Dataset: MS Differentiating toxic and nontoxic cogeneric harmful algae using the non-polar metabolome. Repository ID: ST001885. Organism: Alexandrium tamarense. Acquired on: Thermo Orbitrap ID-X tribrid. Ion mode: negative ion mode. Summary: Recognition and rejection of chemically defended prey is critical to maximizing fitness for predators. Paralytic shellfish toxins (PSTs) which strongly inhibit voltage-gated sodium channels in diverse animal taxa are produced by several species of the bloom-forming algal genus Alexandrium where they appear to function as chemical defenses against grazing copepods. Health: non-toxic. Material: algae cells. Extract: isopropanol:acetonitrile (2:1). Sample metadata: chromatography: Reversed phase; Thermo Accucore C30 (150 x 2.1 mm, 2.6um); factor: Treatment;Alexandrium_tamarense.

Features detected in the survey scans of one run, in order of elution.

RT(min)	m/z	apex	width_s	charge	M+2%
2.41	173.435	2.9e5	6	-	-
2.41	786.428	2.8e5	3	-	-
2.41	766.511	2.8e5	4	-	-
2.41	641.440	2.7e5	2	-	-
2.41	455.302	2.6e5	3	-	-
2.41	625.362	2.6e5	3	-	-
2.41	997.810	2.6e5	3	-	-
2.41	775.477	2.6e5	4	-	-
2.41	451.343	2.4e5	3	-	-
2.41	834.510	2.4e5	8	-	-
2.41	831.457	2.2e5	4	1	-
2.41	979.567	2.0e5	3	-	-
2.41	609.490	2.0e5	3	-	-
2.41	803.426	2.0e5	3	-	-
2.41	447.312	2.0e5	4	-	-
2.41	618.380	1.9e5	5	-	-
2.41	685.466	1.9e5	2	-	-
2.41	707.420	1.8e5	4	-	-
2.41	885.570	1.7e5	7	-	-
2.41	831.503	1.7e5	2	-	-
2.41	525.345	1.6e5	3	-	-
2.41	866.436	1.5e5	8	-	-
2.41	699.414	1.3e5	4	-	-
2.41	899.494	1.2e5	4	-	-
2.41	409.278	1.1e5	3	-	-
2.41	897.503	1.0e5	4	-	-
2.42	781.478	6.0e5	3	1	-
2.42	698.467	5.8e5	3	1	-
2.42	433.333	5.6e5	3	-	-
2.42	863.517	5.6e5	5	1	-
2.42	285.244	5.5e5	4	-	-
2.42	471.333	4.1e5	6	1	71
2.42	819.490	3.4e5	4	-	-
2.42	889.499	3.4e5	4	1	-
2.42	328.086	3.1e5	3	-	-
2.42	735.433	2.7e5	4	-	-
2.42	742.430	2.6e5	2	-	-
2.42	851.564	2.4e5	4	-	-
2.42	882.574	2.1e5	4	-	-
2.42	801.493	2.1e5	5	-	-
2.42	685.453	2.0e5	4	-	-
2.42	393.301	2.0e5	4	-	-
2.42	463.344	2.0e5	4	-	-
2.42	469.318	1.9e5	3	-	-
2.42	827.495	1.9e5	6	-	-
2.42	293.176	1.8e5	6	-	-
2.42	477.359	1.7e5	2	-	-
2.42	311.169	1.5e5	4	-	-
2.42	479.339	1.4e5	3	-	-
2.42	777.483	1.2e5	4	-	-
2.42	371.280	1.1e5	4	-	-
2.42	899.585	6.3e5	4	1	-
2.42	481.333	5.5e5	3	-	-
2.42	877.588	5.4e5	4	1	-
2.42	883.554	3.5e5	4	-	-
2.42	687.394	3.3e5	2	-	-
2.42	781.428	3.2e5	3	-	-
2.42	156.981	3.2e5	6	-	-
2.42	685.407	3.0e5	3	-	-
2.42	717.397	3.0e5	6	-	-
2.42	701.430	3.0e5	4	-	-
2.42	1008.606	2.9e5	5	1	-
2.42	704.414	2.8e5	3	-	-
2.42	669.376	2.6e5	12	-	-
2.42	623.506	2.5e5	4	-	-
2.42	354.301	2.5e5	3	-	-
2.42	413.247	1.8e5	4	-	-
2.42	553.376	1.7e5	4	-	-
2.42	968.571	1.7e5	4	-	-
2.42	751.431	1.6e5	3	-	-
2.42	544.360	1.5e5	2	-	-
2.42	495.333	1.5e5	2	-	-
2.42	993.595	1.4e5	3	-	-
2.42	663.387	1.2e5	3	-	-
2.43	748.485	6.1e5	3	-	-
2.43	833.506	5.3e5	6	-	-
2.43	542.363	4.9e5	3	-	-
2.43	435.279	4.5e5	4	-	-
2.43	1053.520	3.7e5	7	-	-
2.43	869.506	3.3e5	3	1	-
2.43	685.370	3.2e5	4	-	-
2.43	429.267	3.1e5	7	-	-
2.43	681.389	2.9e5	3	-	-
2.43	872.553	2.8e5	6	1	-
2.43	575.370	2.7e5	2	-	-
2.43	379.158	2.4e5	2	-	-
2.43	724.483	2.4e5	2	-	-
2.43	325.275	2.4e5	2	-	-
2.43	703.381	2.2e5	3	-	-
2.43	715.381	2.2e5	5	-	-
2.43	655.443	2.0e5	6	-	-
2.43	591.365	1.9e5	4	-	-
2.43	863.472	1.9e5	3	-	-
2.43	641.427	1.8e5	4	-	-
2.43	846.514	1.6e5	5	1	-
2.43	729.397	1.6e5	6	-	-
2.43	768.446	1.6e5	3	-	-
2.43	609.400	1.5e5	3	-	-
2.43	992.611	1.3e5	4	-	-
2.44	377.268	6.9e5	3	-	-
2.44	867.559	6.0e5	4	1	-
2.44	831.491	3.6e5	4	1	-
2.44	603.365	2.9e5	3	1	-
2.44	655.159	2.9e5	3	-	-
2.44	616.349	2.8e5	2	-	-
2.44	697.407	2.6e5	4	-	-
2.44	617.380	2.3e5	5	-	-
2.44	473.293	2.2e5	5	-	-
2.44	731.413	2.0e5	4	-	-
2.44	756.482	2.0e5	2	-	-
2.44	911.549	1.9e5	4	-	-
2.44	824.517	1.8e5	3	-	-
2.44	313.079	1.6e5	3	-	-
2.44	922.569	1.5e5	5	-	-
2.44	614.399	1.2e5	5	-	-
2.44	1297.624	1.1e5	2	-	-
2.44	743.413	1.0e5	12	-	-
2.44	868.508	1.0e5	6	-	-
2.45	1073.544	4.7e5	2	1	33
2.45	618.364	4.4e5	3	-	-
2.45	1005.544	4.0e5	6	1	-
2.45	403.267	3.0e5	5	-	-
2.45	475.358	3.0e5	2	-	-
2.45	761.423	3.0e5	3	-	-
2.45	665.406	2.9e5	6	1	-
2.45	842.564	2.8e5	5	-	-
2.45	438.267	2.6e5	6	-	-
2.45	836.553	2.4e5	7	-	-
2.45	666.368	2.3e5	2	-	-
2.45	1188.950	2.2e5	3	-	-
2.45	665.355	2.1e5	3	-	-
2.45	947.501	1.6e5	3	-	-
2.45	889.451	1.5e5	6	-	-
2.45	391.001	1.1e5	13	-	-
2.46	604.349	4.8e5	3	1	-
2.46	653.344	3.3e5	3	1	-
2.46	679.360	2.2e5	3	-	-
2.46	645.375	1.9e5	3	-	-
2.46	576.354	1.5e5	4	-	-
2.46	673.370	1.2e5	3	-	-
2.46	323.013	1.2e5	11	-	-
2.46	355.019	1.0e5	13	-	-
2.47	970.626	4.2e5	4	1	17
2.47	862.569	3.8e5	7	1	-
2.47	623.142	1.1e5	3	-	-
2.47	419.032	1.1e5	7	-	-
2.48	841.580	6.5e5	6	1	17
2.48	405.268	2.4e5	3	-	-
2.48	754.475	2.2e5	4	1	-
2.48	709.408	1.7e5	8	-	-
2.48	405.017	1.2e5	7	-	-
2.48	837.557	1.1e5	2	-	-
2.49	930.574	4.4e5	4	1	-
2.49	613.395	2.5e5	10	-	-
2.49	952.545	2.0e5	4	2	-
2.49	857.575	1.5e5	4	1	-
2.49	373.010	1.4e5	9	-	-
2.49	602.369	1.2e5	4	-	-
2.49	1043.337	1.1e5	3	-	-
2.50	485.349	4.6e5	4	1	-
2.50	683.416	4.5e5	7	-	-
2.50	699.386	2.5e5	11	-	-
2.50	595.421	2.3e5	5	1	-
2.50	683.391	2.3e5	5	1	-
2.50	808.478	2.2e5	3	-	-
2.50	313.275	2.2e5	5	-	-
2.50	913.601	1.8e5	6	1	-
2.50	631.396	1.5e5	4	-	-
2.50	899.517	1.5e5	7	-	-
2.50	835.568	1.1e5	4	-	-
2.50	804.527	1.1e5	3	-	-
2.50	524.278	1.1e5	2	-	-
2.50	1299.638	1.0e5	4	1	-
2.50	601.029	1.0e5	8	-	-
2.51	657.375	5.5e5	4	1	-
2.51	659.391	4.9e5	7	1	-
2.51	830.543	4.8e5	4	1	-
2.51	742.444	2.6e5	3	1	-
2.51	299.099	2.6e5	11	-	-
2.51	548.361	2.4e5	4	1	-
2.51	482.349	1.3e5	3	-	-
2.51	883.522	1.1e5	6	1	-
2.52	897.570	3.1e5	11	-	-
2.52	311.259	2.2e5	6	-	-
2.53	962.637	3.7e5	3	1	-
2.53	898.606	3.1e5	3	1	-
2.53	815.508	2.8e5	5	1	-
2.53	667.421	2.7e5	7	1	-
2.53	744.454	2.5e5	4	-	-
2.53	781.421	2.5e5	3	-	-
2.53	912.562	2.2e5	5	-	-
2.53	684.420	1.9e5	6	-	-
2.53	878.591	1.9e5	8	-	-
2.53	518.326	1.8e5	3	-	-
2.53	711.386	1.7e5	7	-	-
2.53	776.383	1.7e5	3	-	-
2.53	995.193	1.7e5	3	-	-
2.53	1019.590	1.6e5	5	1	-
2.53	905.557	1.6e5	3	1	-
2.53	646.396	1.3e5	3	-	-
